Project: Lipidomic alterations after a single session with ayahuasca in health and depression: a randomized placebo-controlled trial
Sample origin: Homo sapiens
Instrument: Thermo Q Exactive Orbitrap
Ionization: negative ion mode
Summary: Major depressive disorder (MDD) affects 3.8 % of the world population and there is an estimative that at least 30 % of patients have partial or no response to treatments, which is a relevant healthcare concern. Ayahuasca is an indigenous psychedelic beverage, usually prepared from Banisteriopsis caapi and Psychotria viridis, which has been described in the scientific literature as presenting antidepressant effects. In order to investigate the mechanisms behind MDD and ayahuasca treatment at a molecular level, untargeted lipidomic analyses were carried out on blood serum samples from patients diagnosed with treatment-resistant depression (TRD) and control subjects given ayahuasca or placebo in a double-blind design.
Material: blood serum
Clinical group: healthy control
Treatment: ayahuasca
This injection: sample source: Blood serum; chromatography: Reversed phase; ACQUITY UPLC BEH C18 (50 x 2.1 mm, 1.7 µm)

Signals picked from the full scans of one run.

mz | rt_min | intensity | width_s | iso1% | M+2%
487.2899 | 8.77 | 3.4e5 | 37 | - | -
116.3283 | 8.77 | 2.6e5 | 68 | - | -
717.4622 | 8.77 | 2.3e5 | 19 | - | -
603.3064 | 8.77 | 1.9e5 | 13 | - | -
801.2618 | 8.77 | 1.9e5 | 4 | - | -
448.2919 | 8.77 | 1.7e5 | 34 | - | -
461.2400 | 8.77 | 1.6e5 | 10 | - | -
327.2537 | 8.77 | 1.5e5 | 8 | - | -
595.2762 | 8.78 | 4.2e5 | 9 | - | -
465.3612 | 8.78 | 3.6e5 | 55 | - | -
681.3015 | 8.78 | 2.5e5 | 9 | - | -
855.5924 | 8.78 | 2.3e5 | 26 | - | -
967.5512 | 8.78 | 1.7e5 | 3 | - | -
162.0196 | 8.78 | 1.7e5 | 32 | - | -
345.1555 | 8.78 | 1.7e5 | 11 | - | -
698.3290 | 8.78 | 1.7e5 | 12 | - | -
116.4532 | 8.78 | 1.6e5 | 79 | - | -
341.1966 | 8.78 | 1.5e5 | 5 | - | -
561.3256 | 8.78 | 1.4e5 | 7 | - | -
588.3070 | 8.78 | 1.4e5 | 9 | - | -
454.2916 | 8.79 | 3.6e5 | 47 | - | -
445.2661 | 8.79 | 3.4e5 | 12 | - | -
141.0225 | 8.79 | 3.2e5 | 44 | - | -
671.2960 | 8.79 | 2.8e5 | 20 | - | -
203.9825 | 8.79 | 2.5e5 | 5 | - | -
525.3093 | 8.79 | 2.4e5 | 71 | - | -
693.3015 | 8.79 | 2.3e5 | 40 | - | -
369.3012 | 8.79 | 2.3e5 | 36 | - | -
270.2522 | 8.79 | 2.3e5 | 28 | - | -
271.1190 | 8.79 | 2.1e5 | 27 | - | -
466.0344 | 8.79 | 1.4e5 | 6 | - | -
359.2079 | 8.79 | 1.3e5 | 12 | - | -
776.6166 | 8.81 | 2.1e5 | 6 | - | -
301.1657 | 8.81 | 2.0e5 | 23 | - | -
116.5792 | 8.81 | 1.8e5 | 65 | - | -
699.4689 | 8.81 | 1.7e5 | 8 | - | -
127.0400 | 8.81 | 1.5e5 | 19 | - | -
387.2755 | 8.81 | 1.4e5 | 8 | - | -
301.0774 | 8.81 | 1.0e5 | 8 | - | -
465.2532 | 8.82 | 2.8e5 | 5 | - | -
625.2871 | 8.82 | 2.7e5 | 25 | - | -
691.3391 | 8.82 | 2.1e5 | 12 | - | -
215.0099 | 8.82 | 1.8e5 | 84 | - | -
675.5414 | 8.82 | 1.6e5 | 11 | - | -
209.9690 | 8.82 | 1.5e5 | 10 | - | -
364.9856 | 8.82 | 1.4e5 | 14 | - | -
320.9971 | 8.82 | 1.0e5 | 4 | - | -
159.9755 | 8.83 | 1.6e5 | 8 | - | -
315.1811 | 8.83 | 1.5e5 | 13 | - | -
378.9840 | 8.83 | 1.0e5 | 4 | - | -
548.2584 | 8.84 | 2.0e5 | 24 | - | -
224.0231 | 8.84 | 2.0e5 | 11 | - | -
766.2876 | 8.84 | 1.8e5 | 6 | - | -
466.4331 | 8.84 | 1.3e5 | 4 | - | -
412.9510 | 8.84 | 1.3e5 | 5 | - | -
694.2483 | 8.85 | 2.4e5 | 25 | - | -
287.0447 | 8.85 | 2.0e5 | 9 | - | -
239.1289 | 8.85 | 1.9e5 | 33 | - | -
336.9644 | 8.85 | 1.8e5 | 18 | - | -
475.2532 | 8.85 | 1.5e5 | 7 | - | -
173.0454 | 8.85 | 1.5e5 | 12 | - | -
123.9020 | 8.85 | 1.3e5 | 18 | - | -
418.9136 | 8.85 | 1.3e5 | 8 | - | -
217.0138 | 8.87 | 3.5e5 | 18 | - | -
141.0225 | 8.87 | 3.2e5 | 15 | - | -
508.4809 | 8.87 | 1.9e5 | 18 | - | -
375.1666 | 8.87 | 1.5e5 | 14 | - | -
434.8608 | 8.87 | 1.4e5 | 9 | - | -
279.0391 | 8.87 | 1.4e5 | 4 | - | -
224.9929 | 8.87 | 1.3e5 | 10 | - | -
276.9423 | 8.87 | 1.1e5 | 6 | - | -
116.4550 | 8.87 | 8.9e4 | 7 | - | -
243.1238 | 8.88 | 2.1e5 | 25 | - | -
176.9811 | 8.88 | 2.1e5 | 6 | - | -
126.9050 | 8.88 | 1.7e5 | 17 | - | -
100.9336 | 8.88 | 1.5e5 | 36 | - | -
229.1443 | 8.88 | 1.4e5 | 15 | - | -
141.0921 | 8.88 | 1.4e5 | 14 | - | -
255.2232 | 8.88 | 1.0e5 | 6 | - | -
465.5806 | 8.89 | 4.2e5 | 5 | - | -
665.3167 | 8.89 | 2.1e5 | 15 | - | -
366.2704 | 8.89 | 1.9e5 | 18 | - | -
548.2972 | 8.89 | 1.9e5 | 17 | - | -
146.0246 | 8.89 | 1.7e5 | 6 | - | -
358.9457 | 8.89 | 1.6e5 | 17 | - | -
695.2456 | 8.89 | 1.4e5 | 8 | - | -
325.3112 | 8.90 | 4.3e5 | 19 | - | -
229.1080 | 8.90 | 1.5e5 | 11 | - | -
311.9017 | 8.90 | 1.2e5 | 4 | - | -
331.1765 | 8.91 | 2.0e5 | 13 | - | -
227.1654 | 8.91 | 2.0e5 | 43 | - | -
113.0608 | 8.91 | 1.8e5 | 7 | - | -
203.9826 | 8.91 | 1.4e5 | 4 | - | -
465.2441 | 8.93 | 2.2e5 | 12 | - | -
637.3055 | 8.93 | 2.1e5 | 41 | - | -
437.0254 | 8.93 | 1.9e5 | 23 | - | -
647.5114 | 8.93 | 1.7e5 | 10 | - | -
393.1711 | 8.93 | 1.5e5 | 11 | - | -
535.3856 | 8.93 | 1.3e5 | 4 | - | -
387.0258 | 8.94 | 3.4e5 | 17 | - | -
549.2952 | 8.94 | 2.3e5 | 9 | - | -
597.2180 | 8.94 | 2.0e5 | 16 | - | -
839.5739 | 8.94 | 1.9e5 | 17 | - | -
255.1239 | 8.94 | 1.6e5 | 6 | - | -
209.0043 | 8.94 | 1.3e5 | 8 | - | -
165.0408 | 8.94 | 1.3e5 | 5 | - | -
466.2820 | 8.95 | 4.1e5 | 50 | - | -
545.2845 | 8.95 | 3.9e5 | 31 | - | -
216.9942 | 8.95 | 3.2e5 | 12 | - | -
519.3487 | 8.95 | 3.0e5 | 17 | - | -
259.1187 | 8.95 | 2.2e5 | 30 | - | -
621.2620 | 8.95 | 1.9e5 | 28 | - | -
431.2276 | 8.95 | 1.9e5 | 11 | - | -
180.0666 | 8.95 | 1.5e5 | 9 | - | -
291.0077 | 8.95 | 1.5e5 | 12 | - | -
931.5665 | 8.95 | 1.5e5 | 7 | - | -
852.6119 | 8.95 | 1.5e5 | 7 | - | -
845.6105 | 8.95 | 1.4e5 | 4 | - | -
361.1867 | 8.95 | 1.4e5 | 4 | - | -
643.3558 | 8.95 | 1.1e5 | 5 | - | -
168.0196 | 8.96 | 1.6e5 | 13 | - | -
283.1918 | 8.96 | 1.5e5 | 4 | - | -
419.2296 | 8.96 | 1.4e5 | 9 | - | -
217.0140 | 8.97 | 3.7e5 | 20 | - | -
202.0295 | 8.97 | 3.3e5 | 10 | - | -
441.0187 | 8.97 | 1.9e5 | 16 | - | -
217.1081 | 8.97 | 1.6e5 | 25 | - | -
116.0799 | 8.97 | 1.1e5 | 8 | - | -
887.5656 | 8.99 | 4.1e5 | 6 | - | -
285.0262 | 8.99 | 2.1e5 | 9 | - | -
125.0971 | 8.99 | 1.6e5 | 12 | - | -
141.0110 | 9.00 | 2.8e5 | 25 | - | -
816.5753 | 9.00 | 2.3e5 | 28 | - | -
216.9175 | 9.00 | 1.7e5 | 69 | - | -
577.5205 | 9.00 | 1.7e5 | 4 | - | -
457.9981 | 9.00 | 1.3e5 | 7 | - | -
364.9855 | 9.00 | 1.1e5 | 7 | - | -
621.2078 | 9.01 | 2.8e5 | 14 | - | -
463.3283 | 9.01 | 2.7e5 | 37 | - | -
116.2039 | 9.01 | 1.9e5 | 55 | - | -
231.0873 | 9.01 | 1.7e5 | 9 | - | -
158.9889 | 9.01 | 1.4e5 | 4 | - | -
800.5815 | 9.01 | 1.4e5 | 6 | - | -
561.3252 | 9.01 | 1.3e5 | 5 | - | -
803.2622 | 9.01 | 1.3e5 | 9 | - | -
353.3425 | 9.02 | 2.0e5 | 7 | - | -
203.0291 | 9.02 | 1.8e5 | 10 | - | -
300.0808 | 9.02 | 1.7e5 | 12 | - | -
375.2030 | 9.02 | 1.6e5 | 19 | - | -
162.0196 | 9.02 | 1.4e5 | 15 | - | -
466.2651 | 9.04 | 2.3e5 | 9 | - | -
731.4775 | 9.04 | 2.1e5 | 52 | - | -
377.0036 | 9.04 | 2.1e5 | 22 | - | -
248.0798 | 9.04 | 2.1e5 | 19 | - | -
209.9690 | 9.04 | 1.7e5 | 65 | - | -
131.0713 | 9.04 | 1.6e5 | 7 | - | -
200.1737 | 9.04 | 1.1e5 | 7 | - | -
547.2959 | 9.05 | 4.2e5 | 17 | - | -
676.2923 | 9.05 | 3.5e5 | 35 | - | -
563.2753 | 9.05 | 3.1e5 | 25 | - | -
681.3018 | 9.05 | 2.0e5 | 6 | - | -
333.1554 | 9.05 | 1.8e5 | 11 | - | -
155.1076 | 9.05 | 1.7e5 | 14 | - | -
327.2539 | 9.05 | 1.5e5 | 13 | - | -
642.2629 | 9.05 | 1.4e5 | 5 | - | -
196.9941 | 9.05 | 1.3e5 | 20 | - | -
117.0557 | 9.05 | 1.3e5 | 5 | - | -
854.5404 | 9.05 | 1.1e5 | 4 | - | -
465.5679 | 9.06 | 3.9e5 | 7 | 43 | -
401.2185 | 9.06 | 2.2e5 | 45 | - | -
370.8691 | 9.06 | 1.9e5 | 18 | - | -
826.5966 | 9.06 | 1.8e5 | 22 | - | -
466.0393 | 9.06 | 1.7e5 | 17 | - | -
747.3311 | 9.06 | 1.5e5 | 9 | - | -
183.0330 | 9.06 | 1.5e5 | 17 | - | -
221.9992 | 9.06 | 1.2e5 | 8 | - | -
199.0976 | 9.07 | 2.7e5 | 24 | - | -
492.2467 | 9.07 | 2.2e5 | 24 | - | -
415.2331 | 9.07 | 1.5e5 | 30 | - | -
428.9151 | 9.07 | 1.4e5 | 9 | - | -
216.9922 | 9.08 | 4.1e5 | 25 | - | -
391.3056 | 9.08 | 2.7e5 | 17 | - | -
122.0328 | 9.08 | 1.6e5 | 12 | - | -
257.1032 | 9.08 | 1.5e5 | 9 | - | -
361.1868 | 9.08 | 1.4e5 | 19 | - | -
390.9142 | 9.08 | 1.4e5 | 4 | - | -
535.3861 | 9.08 | 1.2e5 | 6 | - | -
697.3271 | 9.10 | 3.9e5 | 40 | 59 | -
446.2603 | 9.10 | 2.1e5 | 12 | - | -
665.3175 | 9.10 | 1.7e5 | 6 | - | -
213.0153 | 9.10 | 1.5e5 | 6 | - | -
116.4550 | 9.10 | 1.1e5 | 5 | - | -
461.2399 | 9.11 | 1.8e5 | 7 | - | -
628.3439 | 9.11 | 1.8e5 | 5 | - | -
387.1670 | 9.11 | 1.4e5 | 5 | - | -
293.8911 | 9.11 | 1.4e5 | 9 | - | -
300.2627 | 9.12 | 1.7e5 | 18 | - | -
658.3730 | 9.12 | 1.7e5 | 9 | - | -
475.2532 | 9.12 | 1.1e5 | 4 | - | -
465.0348 | 9.13 | 4.1e5 | 13 | - | -
